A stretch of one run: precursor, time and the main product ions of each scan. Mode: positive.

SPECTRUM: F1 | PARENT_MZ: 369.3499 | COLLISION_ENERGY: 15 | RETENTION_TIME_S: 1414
       m/z     I(rel)
    54.975         19
    67.056         22
    81.070         37
    87.963         27
   105.071         74
   105.931         31
   107.016         20
   109.103         22
   145.099         56
   147.119         52
   152.005         20
   162.092         23
   164.932         19
   175.795         19
   188.012         21
   189.168         79
   201.164         21
   208.784         20
   222.855         19
   238.127         22
   243.800         30
   250.964         23
   264.165         36
   267.001         28
   267.998         27
   268.261        100
   283.996         30
   306.294         30
   338.881         29
   342.315         30
   345.825         22
   348.263         22
   352.134         31
   352.703         23
   353.250         22
   363.013         36

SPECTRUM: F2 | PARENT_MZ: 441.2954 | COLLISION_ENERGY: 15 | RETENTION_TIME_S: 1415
       m/z     I(rel)
    59.944         26
    71.015          8
    77.879          8
    82.073          9
    99.009         11
   103.044          7
   121.990         12
   126.916          8
   141.173          7
   147.069         10
   163.062         11
   173.126         12
   176.125         17
   178.123          8
   197.167         11
   241.277         12
   245.747          9
   245.782          8
   246.130         11
   250.913         10
   285.847          8
   299.223          7
   323.775         15
   325.267          8
   327.909         31
   338.939         12
   353.193          7
   355.672          9
   366.049          7
   366.789          9
   372.904         11
   389.733         12
   404.442          8
   423.699         15
   426.269          9
   441.295        100

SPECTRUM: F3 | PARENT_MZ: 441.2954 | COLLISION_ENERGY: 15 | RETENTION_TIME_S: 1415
       m/z     I(rel)
    53.967          6
    58.065          9
    69.913         19
    70.068          9
    73.031         16
   143.084          7
   167.811         23
   178.126          9
   181.895          6
   193.095          6
   193.996          7
   201.164         10
   207.030         14
   219.178         10
   275.901          6
   294.334          6
   315.152         13
   321.937         11
   324.326         12
   336.995          8
   341.015         15
   349.047         13
   357.143          9
   367.019         17
   385.390          7
   392.812         13
   400.930         22
   408.773          6
   416.101         10
   436.927         12
   441.292        100

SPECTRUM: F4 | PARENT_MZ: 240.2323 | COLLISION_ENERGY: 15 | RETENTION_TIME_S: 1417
       m/z     I(rel)
    60.029         18
    62.082         23
    64.962         38
    74.004         19
    74.915         13
    81.090         17
    82.941         19
    83.865         13
    87.972         26
    92.068         12
    94.075         16
   114.135         13
   121.921         27
   123.057         42
   130.073         14
   130.860         24
   142.166         21
   144.071         17
   146.081         14
   149.084         18
   155.076         17
   167.089         35
   180.867         34
   184.147         35
   187.092         21
   191.129         16
   192.979         29
   199.099         15
   200.185         19
   203.237         41
   212.112         13
   212.156         14
   218.943         22
   219.945         26
   237.818         17
   240.230        100

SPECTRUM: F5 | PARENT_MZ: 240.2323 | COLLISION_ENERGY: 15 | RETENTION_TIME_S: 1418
       m/z     I(rel)
   100.075         48
   116.935         30
   117.071         66
   121.077         32
   128.058         46
   133.104         30
   153.018         70
   161.131         30
   192.980         28
   198.061         56
   240.233        100

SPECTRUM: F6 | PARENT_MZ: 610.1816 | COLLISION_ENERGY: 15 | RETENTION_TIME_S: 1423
       m/z     I(rel)
    73.047         18
    74.883         11
   111.941         14
   130.993         10
   149.043         14
   151.071          9
   174.955         14
   221.085         29
   224.930          9
   266.995         38
   267.003         23
   268.992         11
   268.999          9
   271.698         10
   281.049         44
   285.003          9
   311.292         14
   312.853          9
   326.968         16
   340.189         12
   355.067        100
   356.069         31
   356.375         10
   357.056         11
   360.145         12
   370.346         11
   388.821         12
   400.986         13
   401.980         10
   482.082          9
   490.053         10
   499.229          9
   509.872         10
   535.376         10
   587.515          9
   610.188         11

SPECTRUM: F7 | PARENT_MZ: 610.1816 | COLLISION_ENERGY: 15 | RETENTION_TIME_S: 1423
       m/z     I(rel)
   147.064         18
   208.256          9
   221.086         65
   266.998         86
   267.993         12
   269.006          9
   269.085         10
   281.049         45
   282.056         15
   285.010         29
   299.060         20
   309.961         10
   326.961         16
   327.965          9
   339.034         11
   355.065        100
   355.075         46
   356.067         48
   357.069         32
   384.957         12
   392.445         12
   400.988         20
   402.975         11
   404.987          9
   415.032         12
   417.037         16
   440.390         10
   457.739          9
   489.047         11
   508.412         15
   531.927         14
   537.478         10
   588.508         11
   593.617         11
   595.557         10
   604.347          9

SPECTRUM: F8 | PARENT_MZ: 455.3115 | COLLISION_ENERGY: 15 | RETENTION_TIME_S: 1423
       m/z     I(rel)
    83.021         23
    84.091         21
    88.073         40
    89.054         15
   108.948         28
   112.073         28
   114.982         15
   127.100         28
   130.894         25
   146.135         22
   148.887         17
   156.157         29
   158.075         30
   171.061         25
   175.014         15
   194.895         43
   196.134         20
   196.178         34
   236.184         21
   249.901         20
   286.848         27
   287.878         17
   317.331         32
   347.019         22
   351.360         17
   359.978         22
   365.138         22
   366.393         21
   366.408         18
   370.743         27
   408.770         25
   423.253         26
   439.043         20
   441.139         33
   443.373         34
   455.310        100

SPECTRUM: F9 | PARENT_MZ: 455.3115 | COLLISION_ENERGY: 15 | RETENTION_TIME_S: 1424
       m/z     I(rel)
    77.041         10
   120.936          8
   121.146         18
   133.030         18
   149.029         10
   175.018         12
   180.855         11
   212.109         17
   212.239         25
   213.090         14
   213.230         17
   218.083         17
   226.223         24
   242.153         15
   245.226         27
   263.995          9
   271.910         12
   276.141          8
   300.110         12
   318.088         12
   333.286         23
   338.036          8
   350.235         14
   366.401         22
   366.408         22
   367.057          8
   374.263         11
   386.059         11
   394.361         19
   411.190         12
   440.216         28
   440.294         15
   455.314        100

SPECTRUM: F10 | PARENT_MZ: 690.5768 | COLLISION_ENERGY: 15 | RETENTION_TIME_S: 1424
       m/z     I(rel)
    95.088         28
   119.085         23
   131.090         24
   135.080         32
   137.096         28
   146.106         24
   151.073         37
   151.079         22
   153.093        100
   160.066         30
   161.099         34
   163.110         22
   177.088         59
   187.116         25
   189.126         22
   191.104         90
   203.107         90
   232.132         30
   244.852         58
   253.224         28
   255.173         26
   314.013         24
   326.228         30
   369.854         30
   379.382         24
   393.315         40
   413.309         59
   414.327         21
   431.451         25
   495.878         22
   497.821         22
   503.505         41
   544.846         25
   591.446         24
   627.671         40
   659.038         51

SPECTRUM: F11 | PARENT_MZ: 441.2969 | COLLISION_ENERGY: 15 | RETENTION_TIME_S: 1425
       m/z     I(rel)
    51.077         17
    96.853         13
   101.024         24
   114.986         20
   127.090         17
   143.071         16
   145.101         17
   160.152         23
   172.915         16
   192.947         14
   199.014         13
   201.977         48
   207.033         27
   209.102         13
   215.759         30
   222.146         21
   224.880         17
   243.212         14
   244.963         26
   286.047         13
   294.873         22
   314.231         34
   321.154         18
   324.056         19
   338.305         15
   352.253         14
   387.197         15
   389.823         25
   390.713         15
   401.954         16
   427.859         16
   428.921         13
   430.243         17
   437.378         14
   441.292         43
   441.301        100

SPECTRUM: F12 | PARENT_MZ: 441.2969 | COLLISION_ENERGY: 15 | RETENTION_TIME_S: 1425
       m/z     I(rel)
    53.003         13
    99.046         21
   101.023         10
   103.078         22
   111.904         13
   145.103         15
   180.980         14
   189.020          9
   207.032         23
   240.765          9
   241.199         10
   251.167         11
   252.889          9
   260.991         13
   272.162         11
   309.106         18
   324.111         11
   324.192         14
   325.273         10
   334.256         13
   338.303         15
   338.313          9
   340.322          9
   341.221          9
   346.949         10
   379.186         23
   418.314         34
   427.186         16
   441.290        100

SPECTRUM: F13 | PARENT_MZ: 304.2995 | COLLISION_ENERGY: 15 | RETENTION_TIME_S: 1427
       m/z     I(rel)
    91.052         47
    91.056         25
    92.060         69
    96.091         34
   115.057         29
   178.122         15
   180.950         15
   203.130         35
   204.101         15
   206.104         18
   212.241        100
   218.074         44
   219.136         15
   222.073         20
   227.947         16
   241.232         21
   248.165         24
   257.048         26
   271.154         41
   275.131         17
   279.016         18
   293.220         50

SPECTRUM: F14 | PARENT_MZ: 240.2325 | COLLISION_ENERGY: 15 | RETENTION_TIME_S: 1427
       m/z     I(rel)
    69.071         25
    72.004        100
    77.038         31
    79.958         52
    80.111         25
    90.949         36
    94.872         25
   109.099         35
   111.149         27
   130.059         38
   134.846         27
   143.075         57
   144.084         23
   147.913         48
   150.184         38
   151.907         46
   152.089         31
   162.916         23
   169.079         61
   169.900         50
   170.903         27
   177.911         61
   182.030         42
   197.839         81
   198.076         49
   201.810         58
   202.253         23
   208.202         31
   212.787         38
   216.177         37
   225.039         43
   226.996         43
   227.174         24
   227.786         32
   228.997         49
   240.230         77

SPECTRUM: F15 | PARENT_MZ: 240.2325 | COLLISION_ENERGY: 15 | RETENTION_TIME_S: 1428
       m/z     I(rel)
    53.041        100
   115.131         34
   131.088         29
   135.010         29
   153.068         34
   164.103         57
   179.998         30
   197.083         34
   199.147         32
   200.111         34
   207.072         36
   240.229         68
   240.236         75

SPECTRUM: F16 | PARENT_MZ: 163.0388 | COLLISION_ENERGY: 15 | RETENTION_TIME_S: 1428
       m/z     I(rel)
   120.020         62
   121.090         94
   133.028         59
   161.061        100
   163.036         56

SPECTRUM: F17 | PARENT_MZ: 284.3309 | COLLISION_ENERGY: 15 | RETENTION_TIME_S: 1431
       m/z     I(rel)
    74.060          2
   105.021          1
   105.044          2
   120.017          2
   122.090          1
   126.949          4
   135.082          2
   161.131          4
   163.184          2
   170.920          2
   180.086          2
   185.130          2
   195.135          1
   222.905          3
   223.033          3
   225.125          3
   228.020          2
   242.095          2
   242.143          2
   249.176          2
   251.204          1
   256.052          2
   258.067          4
   273.947          1
   274.874          2
   282.779          2
   284.332        100

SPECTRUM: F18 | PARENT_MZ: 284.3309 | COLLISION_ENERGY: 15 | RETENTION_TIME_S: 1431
       m/z     I(rel)
    87.124          3
    98.983          6
   102.092          3
   105.070          2
   121.102          4
   137.062          3
   140.918          3
   141.069          2
   148.035          2
   177.202          4
   178.076          3
   180.082          2
   189.872          2
   193.836          9
   196.093          2
   200.103          2
   203.059          5
   204.103          2
   211.069          5
   212.998          2
   223.101          3
   238.950          2
   240.226          3
   240.760          5
   244.100          3
   245.221          3
   252.060          2
   266.253          3
   284.331        100

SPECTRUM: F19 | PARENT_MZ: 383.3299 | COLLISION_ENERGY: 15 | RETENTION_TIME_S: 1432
       m/z     I(rel)
    91.055         26
    93.072         31
   103.930         21
   110.111         20
   113.967         20
   115.054         22
   118.892         25
   119.088         23
   134.907         27
   143.090         17
   149.810         24
   154.078         22
   158.065         22
   159.082         22
   161.135         18
   169.188         17
   176.834         17
   189.044         17
   197.139         16
   209.226         24
   223.891         27
   245.960         18
   263.222         17
   265.946         33
   266.998         25
   281.236         19
   282.242         18
   285.859         24
   308.248         21
   310.318         24
   344.655         19
   345.370         20
   359.164         22
   359.755         17
   383.325        100
   383.334         64

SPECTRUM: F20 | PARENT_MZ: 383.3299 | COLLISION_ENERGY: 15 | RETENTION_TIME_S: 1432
       m/z     I(rel)
    82.075         56
    93.069         35
   105.073         27
   105.854         27
   107.085         34
   112.923         34
   117.069         48
   119.085         42
   134.123         32
   137.086         37
   145.817         52
   145.871         52
   152.065         50
   155.090         31
   164.879         32
   177.165         37
   200.947         37
   203.069         32
   205.194         32
   219.061        100
   221.915         47
   250.966         89
   252.187         50
   266.999         47
   271.212         31
   281.235         45
   282.245         34
   282.337         56
   286.970         35
   289.930         40
   318.919         27
   322.214         69
   341.065         29
   354.943         40
   366.149         34
   383.333         44

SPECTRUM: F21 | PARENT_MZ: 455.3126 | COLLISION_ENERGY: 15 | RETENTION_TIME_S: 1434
       m/z     I(rel)
    64.988         13
    88.966         12
    90.897         12
   104.121         12
   133.820         16
   172.077         12
   182.157         15
   189.103         14
   212.242         14
   227.128         17
   255.722         23
   259.957         16
   275.896         12
   277.770         17
   278.859         14
   285.092         24
   293.293         14
   297.911         13
   300.724         15
   301.750         33
   303.980         19
   326.795         22
   330.726         16
   332.036         13
   347.839         15
   354.863         16
   355.293         15
   357.950         25
   366.407         14
   372.130         14
   385.468         14
   388.443         16
   425.894         12
   436.154         12
   452.897         12
   455.313        100

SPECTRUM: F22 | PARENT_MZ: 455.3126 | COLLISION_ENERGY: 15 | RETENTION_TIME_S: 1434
       m/z     I(rel)
    58.067          8
    84.081          9
    85.030         15
    93.072         10
   128.876         12
   144.098         28
   173.978         11
   180.979         33
   198.222         16
   212.236         16
   220.082         16
   221.134         17
   239.209         12
   242.132         12
   261.216         10
   274.939          8
   301.050         15
   320.378         12
   329.174         14
   337.975          7
   348.820         13
   351.136         10
   366.406         43
   371.122         15
   372.209         13
   383.275          9
   392.329         17
   405.311         20
   410.136          8
   411.230         11
   411.957         10
   413.236         10
   426.655          8
   444.073         12
   452.041         11
   455.311        100

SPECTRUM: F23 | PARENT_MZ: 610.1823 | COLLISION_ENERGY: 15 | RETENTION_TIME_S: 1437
       m/z     I(rel)
    73.047          8
   147.069         17
   221.083         58
   221.087         18
   223.065         11
   223.077          9
   237.130          8
   260.973          9
   266.968         10
   266.992         18
   267.001         43
   267.997         16
   281.051         44
   283.044          9
   285.007         15
   305.086         13
   326.964         20
   345.875          9
   355.069        100
   356.068         32
   386.899         10
   400.785         10
   400.990         10
   401.987          9
   402.981         15
   411.229         20
   423.236         12
   425.995          9
   432.811          9
   465.132          9
   492.329          9
   513.736         10
   534.193         19
   564.812         12
   591.651          8
   596.262         11

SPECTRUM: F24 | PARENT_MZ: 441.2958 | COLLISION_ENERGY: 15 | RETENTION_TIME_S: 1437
       m/z     I(rel)
    69.048         11
    79.052         10
    99.009         18
   113.979          8
   117.071         12
   119.085          9
   157.965          8
   203.171          6
   206.201         25
   240.267         18
   244.263          8
   248.225         23
   271.222         13
   290.129          8
   306.093         17
   322.115         15
   323.253         12
   324.314         13
   324.942          9
   325.331          9
   338.308         16
   358.132          7
   365.192         10
   371.767          6
   373.960         13
   377.256          9
   396.143         15
   396.208         21
   409.232         20
   409.290          7
   422.476         15
   423.399          9
   424.473         16
   432.500          9
   441.296        100

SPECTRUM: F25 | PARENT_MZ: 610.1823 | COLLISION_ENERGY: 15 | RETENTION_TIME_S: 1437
       m/z     I(rel)
    73.048          8
   147.062         13
   149.186          5
   166.163          8
   183.117          6
   221.083         55
   222.084          6
   256.830          6
   265.017          6
   265.273          5
   266.999         53
   267.996          5
   268.997         11
   269.976          5
   281.052         40
   282.054          5
   291.806          7
   294.319          5
   326.960          5
   326.966         15
   327.960          9
   355.060         15
   355.070        100
   356.070         13
   357.064         31
   361.669          8
   400.974          7
   402.968         10
   402.980          7
   415.034         11
   442.809          8
   474.010          8
   486.349          6
   499.243          8
   516.506          9
   578.117          5

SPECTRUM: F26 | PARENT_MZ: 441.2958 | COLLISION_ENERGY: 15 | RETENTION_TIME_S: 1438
       m/z     I(rel)
    63.930         11
    69.069         14
    99.007         15
   109.101         17
   152.109         17
   163.062         25
   179.177         16
   185.094         19
   233.139         34
   240.270         61
   241.273         15
   242.279         19
   259.940         10
   272.180         24
   284.253         21
   294.278         11
   324.990         10
   330.128         14
   341.017         38
   344.229         13
   366.197         26
   382.305         11
   387.816         17
   408.487         23
   422.456         20
   423.477         27
   441.297        100

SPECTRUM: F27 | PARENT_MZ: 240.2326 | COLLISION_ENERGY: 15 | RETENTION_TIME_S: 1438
       m/z     I(rel)
    53.075         28
    56.966         28
    61.076         23
    62.893         26
    66.940         27
    81.037         29
    85.036         42
    94.049         23
   110.061         43
   112.046         15
   113.998         20
   116.911         17
   118.937         23
   121.957         21
   126.053         52
   145.064         15
   157.896         14
   165.069         23
   172.115         40
   176.898         15
   182.072         19
   183.028         20
   186.920         14
   190.923         61
   191.769         84
   194.019         45
   208.036         30
   215.965        100
   219.161         14
   225.947         15
   240.232         64

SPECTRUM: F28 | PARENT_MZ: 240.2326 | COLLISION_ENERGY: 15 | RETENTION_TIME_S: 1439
       m/z     I(rel)
    81.071         22
    94.125         22
   152.046         29
   164.952         17
   180.982         24
   194.994         51
   226.221         16
   240.236        100

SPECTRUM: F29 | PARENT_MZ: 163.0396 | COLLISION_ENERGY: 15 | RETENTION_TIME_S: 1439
       m/z     I(rel)
   133.027         85
   135.046        100
   149.099         42
   163.040         67

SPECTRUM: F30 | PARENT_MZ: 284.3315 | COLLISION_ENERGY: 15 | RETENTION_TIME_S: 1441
       m/z     I(rel)
    66.035          2
   105.068          2
   119.089          4
   135.082          3
   157.891          1
   160.089          1
   168.929          1
   172.853          3
   183.122          1
   184.032          2
   195.978         12
   205.147          3
   210.045          2
   214.106          1
   216.109          1
   217.089          3
   240.234          3
   253.100          2
   268.290          2
   277.823          1
   284.331        100

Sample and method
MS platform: Waters SYNAPT G2-S
